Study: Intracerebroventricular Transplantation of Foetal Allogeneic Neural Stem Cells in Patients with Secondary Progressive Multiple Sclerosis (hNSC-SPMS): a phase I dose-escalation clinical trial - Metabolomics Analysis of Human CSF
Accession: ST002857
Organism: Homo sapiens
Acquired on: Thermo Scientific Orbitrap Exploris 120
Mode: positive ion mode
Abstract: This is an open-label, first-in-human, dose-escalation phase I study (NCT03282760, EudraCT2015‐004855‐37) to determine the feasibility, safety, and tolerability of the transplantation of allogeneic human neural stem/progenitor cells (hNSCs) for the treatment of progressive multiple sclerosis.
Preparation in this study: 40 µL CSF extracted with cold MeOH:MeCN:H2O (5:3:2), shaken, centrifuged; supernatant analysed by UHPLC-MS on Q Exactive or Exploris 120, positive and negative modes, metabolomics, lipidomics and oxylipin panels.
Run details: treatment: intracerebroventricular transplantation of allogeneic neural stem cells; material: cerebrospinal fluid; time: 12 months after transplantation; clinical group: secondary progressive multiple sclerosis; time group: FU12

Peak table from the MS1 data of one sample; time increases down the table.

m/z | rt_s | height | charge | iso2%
452.395 | 181 | 1.2e5 | 1 | -
270.978 | 181 | 1.1e5 | - | -
710.168 | 181 | 6.8e4 | - | -
797.183 | 181 | 2.6e5 | 1 | 45
408.368 | 181 | 1.8e5 | 1 | -
792.227 | 181 | 8.3e4 | 1 | 44
845.113 | 182 | 2.5e5 | 1 | 56
840.158 | 182 | 1.4e5 | - | -
841.158 | 182 | 1.3e5 | - | -
842.156 | 182 | 1.1e5 | - | -
775.157 | 182 | 1.1e5 | 1 | 47
859.164 | 182 | 7.5e4 | - | -
645.191 | 182 | 5.9e4 | - | -
677.481 | 182 | 5.9e4 | - | -
265.253 | 182 | 3.6e5 | 1 | -
695.097 | 182 | 1.1e5 | - | -
247.242 | 182 | 8.7e4 | - | -
563.551 | 182 | 6.3e4 | - | -
369.298 | 182 | 6.1e5 | 1 | -
455.335 | 182 | 2.1e5 | 1 | -
633.455 | 183 | 8.4e4 | - | -
375.063 | 183 | 5.6e4 | 2 | -
929.061 | 183 | 5.2e4 | 1 | 48
657.112 | 183 | 8.4e5 | 1 | 35
114.074 | 183 | 6.2e5 | 1 | 4
523.098 | 183 | 5.8e5 | 1 | 27
579.106 | 183 | 1.8e5 | 1 | 29
861.074 | 183 | 1.4e5 | 1 | 38
618.153 | 183 | 1.1e5 | 1 | 31
475.004 | 183 | 9.2e4 | 1 | -
563.075 | 183 | 8.1e4 | 1 | -
567.061 | 183 | 7.9e4 | - | -
546.114 | 183 | 7.5e4 | - | -
507.066 | 183 | 5.3e4 | 1 | -
383.204 | 183 | 5.0e4 | - | -
725.099 | 183 | 5.0e5 | 1 | 39
711.128 | 183 | 2.5e5 | 1 | 41
639.102 | 183 | 1.5e5 | 1 | 47
613.148 | 183 | 1.4e5 | - | -
685.187 | 183 | 1.1e5 | 1 | 39
706.173 | 183 | 8.4e4 | - | -
793.087 | 183 | 8.2e4 | 1 | -
769.115 | 183 | 7.5e4 | 1 | 43
848.111 | 183 | 7.1e4 | - | -
325.271 | 183 | 6.1e4 | - | -
764.160 | 183 | 1.1e5 | 1 | 50
573.147 | 183 | 1.0e5 | 1 | 27
589.429 | 183 | 6.8e4 | 1 | -
568.192 | 183 | 5.5e4 | 1 | -
124.087 | 184 | 3.8e5 | - | -
83.060 | 184 | 2.9e5 | - | -
87.092 | 184 | 1.5e5 | - | -
101.071 | 184 | 8.4e4 | - | -
644.190 | 184 | 8.9e5 | 1 | 32
672.221 | 184 | 7.8e4 | - | -
374.303 | 184 | 6.9e4 | - | -
671.221 | 184 | 5.4e4 | - | -
671.128 | 184 | 5.3e4 | 1 | -
775.157 | 184 | 1.7e5 | 1 | 35
905.080 | 184 | 7.1e4 | 1 | 49
665.120 | 184 | 5.5e4 | 1 | -
545.403 | 184 | 7.2e4 | 1 | -
859.206 | 184 | 5.8e4 | - | -
80.050 | 185 | 7.2e5 | - | -
728.144 | 185 | 5.2e4 | 1 | -
745.154 | 185 | 3.2e5 | 1 | 45
762.181 | 185 | 1.0e5 | 1 | 46
690.141 | 185 | 6.5e4 | 1 | 34
619.099 | 185 | 7.8e5 | 1 | 33
113.071 | 185 | 7.2e5 | - | -
124.087 | 185 | 6.6e5 | - | -
83.061 | 185 | 5.6e5 | - | -
614.143 | 185 | 2.4e5 | 1 | 38
794.207 | 185 | 2.3e5 | - | -
695.097 | 185 | 2.2e5 | 1 | 37
87.092 | 185 | 1.8e5 | - | -
835.124 | 185 | 1.5e5 | 1 | 56
101.071 | 185 | 1.3e5 | - | -
364.342 | 185 | 7.1e4 | - | -
141.102 | 185 | 7.0e4 | - | -
795.206 | 186 | 2.2e5 | 1 | 41
501.377 | 186 | 1.2e5 | - | -
727.144 | 186 | 7.4e4 | - | -
692.835 | 186 | 6.5e4 | - | -
577.374 | 186 | 5.3e4 | - | -
799.162 | 186 | 5.9e5 | 1 | 59
778.212 | 186 | 1.1e5 | 1 | 53
783.167 | 186 | 4.9e5 | 1 | 48
387.133 | 186 | 2.6e5 | 1 | 14
369.122 | 186 | 9.4e4 | - | -
906.826 | 186 | 7.7e4 | - | -
555.361 | 186 | 7.5e4 | 2 | -
705.477 | 186 | 6.1e4 | 1 | -
624.848 | 186 | 5.9e4 | - | -
743.175 | 186 | 5.5e4 | - | -
457.350 | 186 | 1.6e5 | - | -
556.860 | 186 | 9.3e4 | - | -
552.884 | 186 | 6.4e4 | - | -
308.295 | 187 | 2.5e5 | 1 | -
515.103 | 187 | 1.7e5 | 1 | 29
567.116 | 187 | 1.1e5 | 1 | -
597.117 | 187 | 1.1e5 | 1 | 25
237.080 | 187 | 1.0e5 | - | -
498.166 | 187 | 9.1e4 | - | -
218.920 | 187 | 9.1e4 | - | -
845.113 | 187 | 6.0e5 | 1 | 59
840.158 | 187 | 3.5e5 | 1 | 47
503.122 | 187 | 2.7e5 | 1 | -
208.170 | 187 | 1.1e5 | - | -
522.205 | 187 | 1.1e5 | 1 | -
723.361 | 187 | 8.6e4 | 1 | -
209.177 | 187 | 6.0e4 | - | -
805.121 | 187 | 5.0e4 | 1 | 60
226.180 | 187 | 6.7e5 | 1 | -
228.196 | 187 | 5.8e5 | 1 | -
395.363 | 187 | 2.6e5 | 1 | -
413.324 | 187 | 2.5e5 | 1 | -
212.201 | 187 | 2.4e5 | - | -
399.395 | 187 | 2.1e5 | 1 | -
444.306 | 187 | 1.8e5 | 1 | -
209.154 | 187 | 1.6e5 | - | -
729.649 | 187 | 1.5e5 | 1 | -
244.191 | 187 | 1.4e5 | - | -
661.450 | 187 | 1.4e5 | 1 | -
250.178 | 187 | 1.3e5 | - | -
533.348 | 187 | 1.2e5 | 2 | -
170.096 | 187 | 1.0e5 | - | -
198.185 | 187 | 9.0e4 | - | -
530.871 | 187 | 8.1e4 | 2 | -
580.281 | 187 | 7.0e4 | - | -
191.143 | 187 | 7.0e4 | - | -
392.293 | 187 | 6.9e4 | 1 | -
173.132 | 187 | 5.9e4 | - | -
648.268 | 187 | 5.6e4 | - | -
406.953 | 187 | 5.4e4 | - | -
656.495 | 187 | 5.1e4 | - | -
447.100 | 187 | 4.7e5 | 1 | 19
429.089 | 187 | 2.4e5 | 1 | 19
469.081 | 187 | 1.3e5 | 1 | -
537.069 | 187 | 6.3e4 | - | -
83.060 | 188 | 3.8e5 | - | -
760.823 | 188 | 5.6e4 | - | -
617.424 | 188 | 2.3e5 | 1 | -
511.335 | 188 | 1.9e5 | 2 | -
508.857 | 188 | 1.6e5 | 2 | -
612.469 | 188 | 1.0e5 | 1 | -
404.350 | 188 | 7.9e4 | - | -
523.322 | 188 | 7.6e4 | - | -
369.298 | 188 | 2.8e5 | - | -
135.003 | 188 | 1.2e5 | - | -
859.165 | 189 | 2.9e5 | 1 | 61
582.208 | 189 | 6.6e4 | - | -
854.209 | 189 | 5.7e4 | - | -
704.193 | 189 | 5.3e4 | 1 | -
573.398 | 189 | 4.6e5 | 1 | 6
709.149 | 189 | 3.8e5 | 1 | 41
486.844 | 189 | 1.6e5 | 2 | -
695.097 | 189 | 1.1e5 | 1 | 35
568.442 | 189 | 1.1e5 | 1 | -
857.186 | 189 | 8.5e4 | 1 | 49
704.213 | 189 | 8.1e4 | - | -
703.455 | 189 | 7.3e4 | 1 | -
587.413 | 189 | 6.9e4 | - | -
723.164 | 189 | 5.0e4 | 1 | 46
707.170 | 189 | 5.1e5 | 1 | 40
489.322 | 189 | 2.4e5 | 2 | -
627.119 | 190 | 1.1e5 | 1 | 33
905.081 | 190 | 7.3e4 | 1 | 62
581.114 | 190 | 5.9e4 | 1 | -
521.204 | 190 | 8.6e5 | 1 | 16
529.371 | 190 | 7.7e5 | 1 | 6
524.416 | 190 | 1.1e5 | 1 | -
557.153 | 190 | 9.6e4 | 1 | -
763.084 | 190 | 8.6e4 | 1 | 42
85.076 | 190 | 8.1e5 | - | -
124.087 | 190 | 6.1e5 | 1 | -
83.060 | 190 | 5.0e5 | - | -
128.118 | 190 | 3.0e5 | - | -
87.092 | 190 | 2.6e5 | - | -
123.079 | 190 | 2.6e5 | - | -
126.103 | 190 | 2.0e5 | - | -
140.082 | 190 | 1.9e5 | - | -
163.098 | 190 | 1.8e5 | - | -
552.197 | 190 | 1.8e5 | 1 | -
111.092 | 190 | 1.6e5 | - | -
110.071 | 190 | 1.3e5 | - | -
543.387 | 190 | 1.2e5 | 1 | -
97.076 | 190 | 1.1e5 | - | -
153.114 | 190 | 1.1e5 | - | -
112.087 | 190 | 1.0e5 | - | -
670.468 | 190 | 8.0e4 | 1 | -
179.093 | 190 | 7.8e4 | - | -
122.071 | 190 | 7.6e4 | - | -
165.113 | 190 | 7.6e4 | - | -
402.334 | 190 | 6.6e4 | 1 | -
467.309 | 190 | 3.6e5 | 2 | -
614.143 | 190 | 3.2e5 | 1 | -
464.831 | 190 | 1.9e5 | 2 | -
597.117 | 190 | 1.2e5 | 1 | 30
480.390 | 190 | 6.9e4 | - | -
